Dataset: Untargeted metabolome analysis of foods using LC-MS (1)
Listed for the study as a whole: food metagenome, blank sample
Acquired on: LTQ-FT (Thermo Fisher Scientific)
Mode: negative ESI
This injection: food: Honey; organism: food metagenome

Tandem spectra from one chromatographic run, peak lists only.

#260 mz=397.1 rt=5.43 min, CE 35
mz,intensity
129.7,4
323.2,100
336.9,7
351.0,96
353.3,9
366.8,3
369.0,5
379.0,4
385.2,4

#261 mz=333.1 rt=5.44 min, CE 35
mz,intensity
113.0,3
160.8,6
168.7,4
244.9,5
287.1,100
303.1,3
305.3,4

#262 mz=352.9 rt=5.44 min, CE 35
mz,intensity
190.8,11
218.9,3
262.8,100
264.9,10
306.1,4
307.1,7
309.0,14

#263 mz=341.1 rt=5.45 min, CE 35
mz,intensity
113.1,7
143.2,30
161.0,14
179.1,98
211.0,4
221.4,7
244.5,7
251.1,15
252.7,6
267.2,5
275.2,5
279.0,4
282.9,4
294.9,100
297.0,65
303.1,4
319.1,19
321.1,3
323.1,7
326.0,6
332.5,11

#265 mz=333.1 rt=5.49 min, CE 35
mz,intensity
124.9,9
161.1,3
208.9,6
267.3,3
287.1,100
289.1,9

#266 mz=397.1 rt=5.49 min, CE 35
mz,intensity
217.2,5
281.1,4
323.2,100
335.1,5
337.0,3
350.9,92
352.9,9
378.8,4

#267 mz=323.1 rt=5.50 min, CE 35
mz,intensity
95.9,18
96.5,10
100.9,12
109.1,9
113.0,28
114.1,21
120.1,7
126.2,18
143.2,29
144.0,10
146.2,13
161.1,62
171.9,28
172.9,8
179.1,7
201.9,9
216.1,31
220.7,18
234.1,79
236.1,19
261.8,71
275.3,31
275.9,15
278.0,37
279.2,26
280.0,100
280.9,7
306.2,83

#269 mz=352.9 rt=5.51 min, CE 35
mz,intensity
190.9,11
208.9,3
218.9,11
262.9,100
264.9,19
306.0,4
307.1,11
308.9,7
335.1,4

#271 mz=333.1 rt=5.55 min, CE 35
mz,intensity
179.0,5
217.1,4
243.1,3
244.9,5
287.2,100
289.0,5
314.9,3

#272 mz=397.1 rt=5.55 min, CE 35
mz,intensity
128.9,4
323.2,100
332.9,4
351.0,59
352.9,11
369.2,11
378.7,6
379.3,5
387.5,6

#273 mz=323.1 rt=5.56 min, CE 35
mz,intensity
112.8,14
119.0,7
138.8,5
143.0,8
160.8,20
162.1,15
172.1,4
178.9,7
180.0,13
188.2,5
198.0,6
204.2,5
206.1,6
215.9,13
229.2,7
233.1,16
234.0,100
235.9,8
249.9,5
251.0,9
252.0,5
261.9,43
267.0,6
278.0,4
280.0,39
281.0,9
293.9,4
306.1,47

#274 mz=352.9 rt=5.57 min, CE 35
mz,intensity
146.8,7
190.7,14
218.9,5
241.2,4
262.9,100
265.0,24
280.6,10
307.2,12
308.9,9
323.2,4

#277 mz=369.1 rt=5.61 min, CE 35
mz,intensity
323.1,100

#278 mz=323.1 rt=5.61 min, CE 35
mz,intensity
101.0,13
112.9,22
118.9,3
125.0,5
131.0,6
143.0,17
160.9,100
179.0,14
203.1,14
215.1,4
221.1,11
233.0,69
235.2,11
275.1,5
277.1,12
278.9,3
293.1,6
305.2,40

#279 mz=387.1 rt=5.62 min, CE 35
mz,intensity
280.9,3
341.1,100
342.1,3
342.9,5

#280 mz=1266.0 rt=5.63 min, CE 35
mz,intensity
1006.1,21
1056.0,7
1106.1,100

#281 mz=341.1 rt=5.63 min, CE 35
mz,intensity
104.8,5
112.9,20
118.8,17
124.9,8
149.0,8
179.0,100
195.0,4
220.8,5
251.0,7
271.5,13
281.2,9
295.0,35
297.0,32
322.9,30
332.9,4

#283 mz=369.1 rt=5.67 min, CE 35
mz,intensity
323.1,100

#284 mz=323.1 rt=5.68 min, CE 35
mz,intensity
95.0,4
100.9,38
112.9,28
114.9,7
119.0,3
124.9,6
128.9,3
130.9,7
142.9,23
145.0,6
148.9,4
159.1,6
160.9,100
167.1,6
179.0,29
185.2,4
203.0,6
221.0,14
231.1,3
232.5,4
233.1,74
235.0,8
263.2,6
265.6,4
277.0,25
293.2,10
305.1,53

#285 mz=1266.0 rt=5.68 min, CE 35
mz,intensity
1006.2,18
1105.9,100

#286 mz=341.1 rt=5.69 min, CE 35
mz,intensity
112.9,16
119.0,4
138.8,5
143.0,21
161.1,18
179.0,100
190.9,8
245.1,3
246.0,9
251.1,5
267.2,10
295.0,50
296.9,59
298.0,3
305.8,3
313.0,6
322.9,16

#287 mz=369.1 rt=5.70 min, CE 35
mz,intensity
323.1,12
325.1,100

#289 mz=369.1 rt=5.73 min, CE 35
mz,intensity
323.1,100

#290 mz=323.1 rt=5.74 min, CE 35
mz,intensity
101.0,18
112.9,32
118.8,10
125.0,7
130.9,4
143.0,25
159.1,5
161.0,100
166.9,3
179.1,17
185.0,8
197.1,8
203.2,14
211.1,4
221.0,26
233.0,93
245.0,4
263.0,10
275.0,9
277.1,12
280.0,4
293.1,6
305.1,68

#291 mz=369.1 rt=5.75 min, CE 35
mz,intensity
323.3,16
324.1,100

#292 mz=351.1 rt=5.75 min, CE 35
mz,intensity
261.0,10
262.8,3
305.1,100

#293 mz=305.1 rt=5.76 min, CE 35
mz,intensity
101.0,23
113.0,36
114.8,24
125.0,37
126.9,63
130.9,11
143.0,62
145.2,8
154.9,8
158.7,13
160.8,79
174.9,24
176.9,14
179.0,35
181.4,10
186.7,11
197.1,19
215.2,58
217.9,7
227.1,12
230.9,11
233.2,16
245.3,40
258.0,8
259.0,49
261.0,100
277.3,14
287.0,99

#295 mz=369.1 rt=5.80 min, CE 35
mz,intensity
324.0,100

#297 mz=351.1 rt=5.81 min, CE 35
mz,intensity
112.8,4
260.8,13
262.9,4
305.0,100
306.9,5
308.0,3
323.1,7

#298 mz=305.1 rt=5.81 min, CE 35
mz,intensity
100.9,17
113.2,8
121.0,11
124.8,30
127.1,16
137.2,6
143.0,100
150.1,9
154.9,9
161.1,43
163.4,8
165.1,5
175.0,68
178.8,7
212.8,9
215.1,31
216.0,13
216.8,10
221.1,8
230.9,19
232.9,17
258.9,94
261.0,48
275.1,12
285.1,10
287.0,75
287.6,18
291.2,6

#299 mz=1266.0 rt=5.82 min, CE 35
mz,intensity
1105.8,100

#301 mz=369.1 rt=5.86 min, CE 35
mz,intensity
323.1,13
324.1,100

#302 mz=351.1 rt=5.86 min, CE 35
mz,intensity
216.9,3
261.0,11
262.9,11
275.0,5
305.1,100
306.9,13
321.0,5
323.2,7

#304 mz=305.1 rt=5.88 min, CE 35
mz,intensity
99.0,8
100.8,22
112.9,28
118.9,6
124.8,22
127.0,16
130.9,17
143.1,50
152.9,9
160.9,36
165.1,7
167.2,6
169.0,9
171.0,8
174.9,21
178.8,10
193.2,12
208.8,18
214.9,32
221.0,8
227.3,6
230.9,17
259.0,68
260.8,100
261.4,5
275.1,12
277.1,8
287.0,58

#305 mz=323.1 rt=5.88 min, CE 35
mz,intensity
102.2,9
112.0,8
113.2,13
114.1,14
118.9,7
129.9,17
143.0,8
161.0,20
162.0,26
163.0,6
172.0,14
174.9,5
178.9,8
180.1,7
182.8,8
204.2,7
215.8,4
222.1,4
223.9,6
233.0,13
233.9,64
236.1,4
244.0,6
251.7,5
261.9,50
277.9,26
280.0,100
305.9,37

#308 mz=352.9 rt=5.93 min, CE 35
mz,intensity
190.8,5
218.8,7
262.8,100
264.9,14
306.4,11
307.2,10
308.9,17

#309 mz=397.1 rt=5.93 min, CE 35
mz,intensity
323.2,100
338.9,4
351.1,88
353.1,5
378.8,4
382.0,3

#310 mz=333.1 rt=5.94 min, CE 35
mz,intensity
287.1,100
315.1,8

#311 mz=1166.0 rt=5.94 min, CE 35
mz,intensity
794.2,11
906.1,9
1005.9,100
1056.2,6
1097.5,13

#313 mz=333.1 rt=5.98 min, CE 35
mz,intensity
97.2,3
287.0,100
288.7,5

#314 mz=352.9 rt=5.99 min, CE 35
mz,intensity
190.9,5
218.9,10
262.9,100
264.0,4
264.9,9
306.3,9
307.0,12
308.9,10
335.0,4

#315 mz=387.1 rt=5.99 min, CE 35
mz,intensity
262.8,3
341.2,100
369.0,3

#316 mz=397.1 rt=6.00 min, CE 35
mz,intensity
179.4,4
323.1,100
351.1,78
353.0,5

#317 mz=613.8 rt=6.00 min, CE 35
mz,intensity
358.0,58
438.2,18
470.0,23
525.7,40
538.0,92
560.8,9
568.4,100
580.3,72
595.2,18
595.9,28

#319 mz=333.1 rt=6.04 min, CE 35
mz,intensity
125.0,5
161.1,4
178.7,5
184.9,3
197.2,8
245.0,7
245.9,7
260.2,6
261.1,8
287.0,100
289.0,16
292.2,3
303.4,4
305.0,3
312.9,7
314.8,12

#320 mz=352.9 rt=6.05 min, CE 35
mz,intensity
146.9,4
190.8,4
218.9,7
262.8,100
264.9,11
306.9,9
309.0,8

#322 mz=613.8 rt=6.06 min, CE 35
mz,intensity
522.5,91
523.6,49
534.5,29
537.6,35
568.6,43
569.9,100
570.8,52
581.6,21
595.2,30
596.9,46
598.4,52
604.3,83
613.8,21

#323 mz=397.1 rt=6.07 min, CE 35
mz,intensity
323.2,100
328.9,5
351.1,81
353.1,6
369.2,4
375.0,6

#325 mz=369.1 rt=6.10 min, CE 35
mz,intensity
323.1,100

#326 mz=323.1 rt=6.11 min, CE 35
mz,intensity
100.9,26
110.8,4
112.9,30
119.0,8
125.1,6
129.1,4
131.0,10
139.0,6
142.9,35
158.7,4
161.0,100
167.0,15
172.9,3
178.9,20
181.2,3
189.0,3
197.1,4
203.1,22
210.9,5
215.1,7
221.0,19
233.1,91
235.1,14
250.9,10
263.4,5
277.2,13
293.1,12
305.2,35

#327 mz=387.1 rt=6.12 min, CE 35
mz,intensity
341.2,100
342.7,3
378.1,3
